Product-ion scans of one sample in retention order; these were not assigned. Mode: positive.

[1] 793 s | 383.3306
mass | intensity
---: | ---:
81.055 | 6
135.119 | 5
143.133 | 4
151.127 | 6
157.113 | 6
163.156 | 7
171.149 | 8
174.950 | 6
189.187 | 5
213.236 | 5
239.201 | 5
243.143 | 9
247.274 | 9
253.218 | 7
257.257 | 6
295.237 | 7
297.287 | 5
298.158 | 4
299.044 | 4
300.964 | 8
323.101 | 20
337.384 | 7
355.292 | 7
365.308 | 100
366.381 | 7

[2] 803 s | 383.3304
mass | intensity
---: | ---:
107.046 | 9
109.021 | 4
129.048 | 5
163.191 | 10
171.061 | 5
175.192 | 4
200.974 | 10
203.177 | 5
211.242 | 9
213.176 | 6
239.224 | 7
241.197 | 5
247.242 | 18
271.312 | 5
275.324 | 6
295.326 | 6
298.100 | 8
299.081 | 16
301.068 | 11
323.149 | 13
324.256 | 5
325.162 | 5
327.161 | 5
337.280 | 5
341.175 | 6
347.305 | 6
365.359 | 100
366.368 | 14

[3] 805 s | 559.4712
mass | intensity
---: | ---:
279.178 | 12
291.212 | 8
305.186 | 10
319.234 | 5
333.284 | 13
347.312 | 6
351.130 | 4
361.361 | 5
375.177 | 10
403.417 | 11
411.348 | 8
415.410 | 4
417.295 | 17
419.346 | 4
425.274 | 7
433.319 | 4
447.352 | 11
461.375 | 8
473.933 | 5
474.802 | 5
475.403 | 9
477.009 | 5
489.422 | 8
500.408 | 4
503.233 | 8
523.447 | 34
541.386 | 100
542.424 | 19

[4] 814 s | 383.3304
mass | intensity
---: | ---:
133.160 | 6
163.180 | 14
171.191 | 4
175.212 | 9
177.166 | 4
183.143 | 7
197.192 | 8
227.181 | 4
233.281 | 6
247.276 | 15
253.270 | 7
267.308 | 5
281.255 | 5
298.286 | 7
299.147 | 6
301.231 | 10
323.126 | 13
323.976 | 4
325.289 | 12
341.311 | 4
347.227 | 4
355.306 | 5
365.353 | 100
366.420 | 11

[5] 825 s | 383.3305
mass | intensity
---: | ---:
134.854 | 6
137.082 | 4
145.161 | 5
147.131 | 6
157.120 | 13
163.125 | 6
175.118 | 5
189.136 | 5
191.158 | 5
211.148 | 4
225.223 | 6
243.162 | 5
247.168 | 7
267.275 | 5
271.148 | 6
301.219 | 4
323.123 | 19
324.222 | 12
325.205 | 5
327.169 | 5
339.126 | 4
341.174 | 6
355.360 | 4
365.222 | 100
366.350 | 8

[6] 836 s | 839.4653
mass | intensity
---: | ---:
286.882 | 100
720.549 | 13
780.550 | 4

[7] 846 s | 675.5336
mass | intensity
---: | ---:
184.047 | 100
185.044 | 38
186.103 | 15
338.349 | 14
657.581 | 15

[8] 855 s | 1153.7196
mass | intensity
---: | ---:
471.974 | 15
496.161 | 19
512.897 | 20
619.297 | 17
704.401 | 19
839.767 | 20
851.151 | 26
1001.343 | 21
1033.780 | 21
1051.682 | 27
1053.715 | 14
1055.766 | 20
1068.462 | 100
1070.933 | 43
1072.899 | 39
1073.795 | 73
1080.782 | 22
1081.648 | 16
1091.532 | 26
1093.634 | 44
1094.271 | 21
1095.591 | 50
1096.339 | 44
1109.439 | 34
1110.381 | 21
1122.524 | 19
1123.168 | 20
1135.738 | 61

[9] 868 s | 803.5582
mass | intensity
---: | ---:
203.160 | 7
204.155 | 4
219.098 | 100
220.102 | 79
221.099 | 18
729.598 | 5
730.503 | 9
784.550 | 4
786.346 | 57

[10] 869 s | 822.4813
mass | intensity
---: | ---:
386.162 | 8
548.292 | 6
604.302 | 55
737.020 | 5
740.405 | 4
762.623 | 5
763.567 | 30
766.528 | 100

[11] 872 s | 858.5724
mass | intensity
---: | ---:
183.948 | 22
422.192 | 20
604.384 | 15
618.409 | 17
640.307 | 22
673.694 | 46
687.584 | 26
688.688 | 15
713.761 | 34
755.590 | 16
773.220 | 100
774.045 | 45
776.445 | 58
777.420 | 16
778.380 | 26
791.734 | 18
798.528 | 46
799.498 | 67
800.534 | 66
801.266 | 20
802.752 | 15
814.652 | 33
815.318 | 22
822.396 | 29
828.364 | 14
840.617 | 91
850.320 | 33
851.068 | 14

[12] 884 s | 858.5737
mass | intensity
---: | ---:
673.720 | 4
773.437 | 20
774.209 | 4
776.026 | 5
776.998 | 5
784.613 | 5
798.472 | 19
799.559 | 14
800.579 | 100
814.602 | 10
817.491 | 4
840.804 | 10

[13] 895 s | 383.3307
mass | intensity
---: | ---:
135.065 | 5
157.132 | 6
163.129 | 8
175.150 | 8
225.180 | 4
247.212 | 17
271.311 | 13
275.284 | 6
285.324 | 6
287.237 | 5
301.143 | 9
323.218 | 14
325.186 | 8
327.193 | 11
339.045 | 6
341.094 | 5
355.380 | 6
365.317 | 100
366.313 | 18

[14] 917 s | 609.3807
mass | intensity
---: | ---:
184.111 | 40
207.099 | 7
261.269 | 13
287.182 | 8
353.305 | 8
407.264 | 12
419.344 | 28
453.276 | 13
463.368 | 12
471.398 | 8
475.362 | 28
476.036 | 7
500.344 | 7
523.097 | 8
524.506 | 15
527.099 | 17
533.831 | 12
538.447 | 12
544.635 | 8
549.449 | 19
551.344 | 31
553.236 | 18
564.858 | 7
567.584 | 8
590.636 | 46
591.443 | 100
592.500 | 62
601.045 | 7

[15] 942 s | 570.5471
mass | intensity
---: | ---:
123.086 | 6
135.057 | 9
137.115 | 6
149.030 | 6
225.161 | 46
254.210 | 21
271.253 | 6
272.233 | 100
328.269 | 15
496.554 | 16

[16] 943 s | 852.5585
mass | intensity
---: | ---:
283.023 | 100
570.564 | 36
592.566 | 38
610.519 | 8

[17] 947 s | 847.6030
mass | intensity
---: | ---:
184.139 | 24
279.112 | 17
283.091 | 26
509.376 | 20
549.377 | 15
564.634 | 21
575.025 | 23
610.489 | 33
621.580 | 23
661.688 | 21
706.856 | 20
711.615 | 14
729.733 | 26
731.464 | 15
751.672 | 32
761.033 | 17
762.617 | 82
765.890 | 25
771.871 | 27
787.726 | 49
788.697 | 97
789.632 | 100
806.106 | 20
811.989 | 19
817.469 | 25
818.652 | 24
820.508 | 15
829.688 | 48

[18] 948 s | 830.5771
mass | intensity
---: | ---:
183.964 | 75
185.006 | 14
570.505 | 19
572.286 | 8
636.537 | 9
645.370 | 100
672.843 | 10
674.512 | 12
684.683 | 47
685.533 | 96
690.449 | 14
713.282 | 10
730.548 | 8
743.678 | 18
744.486 | 10
745.212 | 37
746.245 | 19
748.385 | 50
769.559 | 10
770.485 | 17
771.462 | 25
772.407 | 20
774.338 | 13
784.575 | 31
792.530 | 7
800.543 | 7
812.785 | 51
813.668 | 20

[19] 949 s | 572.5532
mass | intensity
---: | ---:
121.136 | 5
135.113 | 7
137.168 | 8
144.175 | 4
149.064 | 7
150.165 | 4
151.171 | 6
153.200 | 4
158.044 | 7
159.209 | 4
207.224 | 5
208.266 | 6
225.179 | 49
226.196 | 44
227.159 | 5
255.290 | 20
272.306 | 97
273.290 | 100
274.262 | 23
328.354 | 9
329.322 | 15
496.696 | 5
497.543 | 21
498.583 | 10
514.389 | 5
515.546 | 6
554.757 | 30
555.549 | 5

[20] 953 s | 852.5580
mass | intensity
---: | ---:
282.976 | 100
570.537 | 36
592.552 | 35
610.501 | 8
793.594 | 5
794.505 | 6

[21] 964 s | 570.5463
mass | intensity
---: | ---:
121.091 | 4
123.103 | 4
135.058 | 8
137.152 | 4
149.098 | 7
207.211 | 5
225.178 | 45
254.271 | 21
271.311 | 5
272.265 | 100
328.312 | 15
496.521 | 13
514.438 | 4

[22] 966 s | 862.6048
mass | intensity
---: | ---:
119.067 | 6
184.073 | 9
210.884 | 6
214.940 | 20
232.950 | 19
248.726 | 5
274.961 | 92
292.968 | 7
338.403 | 6
350.692 | 6
366.163 | 5
404.312 | 7
457.163 | 82
499.170 | 11
504.238 | 79
514.473 | 8
531.200 | 16
568.615 | 7
578.277 | 14
675.586 | 6
725.131 | 6
728.452 | 100
777.478 | 9

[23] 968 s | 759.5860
mass | intensity
---: | ---:
183.953 | 100
282.165 | 8
283.065 | 8
355.181 | 9
453.423 | 10
492.398 | 11
500.440 | 9
503.539 | 35
524.410 | 11
570.682 | 50
574.661 | 21
607.436 | 24
618.618 | 38
619.553 | 26
623.885 | 18
638.608 | 17
640.443 | 19
690.513 | 14
699.593 | 44
700.465 | 54
701.465 | 36
702.413 | 17
713.348 | 26
714.093 | 10
729.509 | 11
741.408 | 26
742.534 | 16
743.360 | 9

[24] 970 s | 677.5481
mass | intensity
---: | ---:
184.073 | 100
185.077 | 31
186.078 | 13

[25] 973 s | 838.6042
mass | intensity
---: | ---:
653.515 | 7
698.732 | 5
779.420 | 5
780.590 | 100
802.465 | 85
806.836 | 4
820.805 | 4
838.606 | 14

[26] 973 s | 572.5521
mass | intensity
---: | ---:
121.038 | 5
123.090 | 7
135.069 | 9
136.170 | 7
137.098 | 7
149.140 | 6
158.152 | 5
172.178 | 5
225.193 | 45
226.202 | 33
227.280 | 4
254.287 | 16
255.270 | 21
272.258 | 91
273.273 | 100
274.265 | 15
328.320 | 10
329.315 | 16
497.519 | 18
498.565 | 5
515.549 | 4

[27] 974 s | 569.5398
mass | intensity
---: | ---:
121.056 | 5
123.055 | 5
135.072 | 9
137.052 | 5
149.094 | 6
207.190 | 4
225.155 | 47
254.264 | 20
271.288 | 8
272.256 | 100
328.316 | 12
496.516 | 13

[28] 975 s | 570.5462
mass | intensity
---: | ---:
123.092 | 4
135.093 | 8
137.104 | 5
149.150 | 5
151.165 | 5
207.217 | 4
225.228 | 46
226.234 | 9
254.299 | 20
272.311 | 100
273.290 | 24
328.352 | 14
496.548 | 9

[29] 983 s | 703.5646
mass | intensity
---: | ---:
184.040 | 100
185.047 | 27
186.037 | 9
684.541 | 5
685.569 | 11

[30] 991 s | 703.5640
mass | intensity
---: | ---:
184.112 | 100
185.076 | 31
186.052 | 13
685.612 | 14

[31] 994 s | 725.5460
mass | intensity
---: | ---:
146.982 | 19
540.475 | 20
541.479 | 100
542.481 | 54
665.471 | 39
666.474 | 25

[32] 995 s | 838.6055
mass | intensity
---: | ---:
502.423 | 13
511.292 | 8
512.212 | 9
518.725 | 8
529.415 | 6
625.495 | 15
653.649 | 13
697.643 | 13
720.466 | 15
726.646 | 12
727.556 | 9
751.505 | 10
752.994 | 9
753.666 | 38
756.512 | 10
757.271 | 7
776.440 | 7
777.684 | 7
778.655 | 46
779.561 | 100
780.572 | 62
797.602 | 7
800.462 | 6
802.656 | 15
806.724 | 10
808.766 | 25
820.565 | 15
821.596 | 14

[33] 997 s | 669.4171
mass | intensity
---: | ---:
285.153 | 5
369.362 | 4
544.519 | 9
561.817 | 6
579.800 | 5
593.598 | 9
607.441 | 5
609.549 | 10
611.418 | 100
625.534 | 7
626.935 | 7
651.493 | 4

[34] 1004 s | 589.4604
mass | intensity
---: | ---:
451.082 | 5
529.977 | 9
531.382 | 100
554.514 | 4
570.835 | 7
571.626 | 21
580.187 | 4
589.453 | 18

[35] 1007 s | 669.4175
mass | intensity
---: | ---:
283.282 | 17
309.253 | 18
311.230 | 56
321.193 | 23
327.230 | 21
341.277 | 20
440.720 | 16
467.203 | 19
482.386 | 16
511.465 | 15
535.493 | 16
550.661 | 19
580.655 | 20
583.591 | 16
588.112 | 43
592.285 | 21
593.458 | 17
595.148 | 16
608.893 | 24
609.538 | 33
610.488 | 18
611.505 | 100
613.505 | 28
633.708 | 20
638.108 | 35
651.617 | 70
652.328 | 23
660.878 | 16

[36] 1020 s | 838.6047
mass | intensity
---: | ---:
146.982 | 74
184.073 | 14
547.482 | 4
548.477 | 32
569.452 | 14
570.458 | 100
653.533 | 5
693.455 | 6
694.450 | 73
753.525 | 56

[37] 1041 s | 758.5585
mass | intensity
---: | ---:
184.073 | 100
185.077 | 23
186.078 | 10

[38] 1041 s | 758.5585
mass | intensity
---: | ---:
184.067 | 100
185.077 | 29
186.089 | 10

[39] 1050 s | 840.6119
mass | intensity
---: | ---:
184.116 | 13
603.624 | 6
627.666 | 4
655.585 | 6
780.681 | 14
781.571 | 20
782.678 | 100
796.800 | 5
802.592 | 29
803.718 | 8

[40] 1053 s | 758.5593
mass | intensity
---: | ---:
184.023 | 100
185.006 | 30
186.021 | 11

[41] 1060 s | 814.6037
mass | intensity
---: | ---:
627.564 | 9
628.578 | 13
629.548 | 74
673.638 | 7
756.565 | 100

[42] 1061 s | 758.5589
mass | intensity
---: | ---:
184.077 | 100
185.052 | 27
186.049 | 11

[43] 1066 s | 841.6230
mass | intensity
---: | ---:
783.733 | 18
784.600 | 100
804.546 | 40
805.718 | 10

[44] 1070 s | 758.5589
mass | intensity
---: | ---:
184.030 | 100
185.050 | 26
186.041 | 13

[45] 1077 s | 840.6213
mass | intensity
---: | ---:
653.543 | 5
655.557 | 15
780.506 | 5
781.518 | 23
782.575 | 100

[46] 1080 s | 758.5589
mass | intensity
---: | ---:
184.020 | 100
185.002 | 29
186.021 | 10

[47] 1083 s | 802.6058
mass | intensity
---: | ---:
146.982 | 26
184.073 | 100
207.828 | 5
267.291 | 5
271.196 | 4
377.130 | 4
444.221 | 6
451.495 | 4
597.500 | 5
619.464 | 30
638.161 | 5
695.972 | 5
720.459 | 14
733.892 | 4
743.448 | 6

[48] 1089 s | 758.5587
mass | intensity
---: | ---:
184.024 | 100
185.018 | 26
185.989 | 12

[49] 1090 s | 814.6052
mass | intensity
---: | ---:
627.553 | 6
628.551 | 11
629.531 | 100
755.546 | 7
756.569 | 58

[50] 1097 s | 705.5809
mass | intensity
---: | ---:
184.026 | 100
185.036 | 31
186.041 | 10
687.574 | 13

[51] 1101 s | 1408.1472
mass | intensity
---: | ---:
703.582 | 90
704.564 | 100
705.559 | 20
718.593 | 5
886.584 | 61
887.610 | 86
888.616 | 19

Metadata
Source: Homo sapiens
Acquired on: LTQ Velos ETD
This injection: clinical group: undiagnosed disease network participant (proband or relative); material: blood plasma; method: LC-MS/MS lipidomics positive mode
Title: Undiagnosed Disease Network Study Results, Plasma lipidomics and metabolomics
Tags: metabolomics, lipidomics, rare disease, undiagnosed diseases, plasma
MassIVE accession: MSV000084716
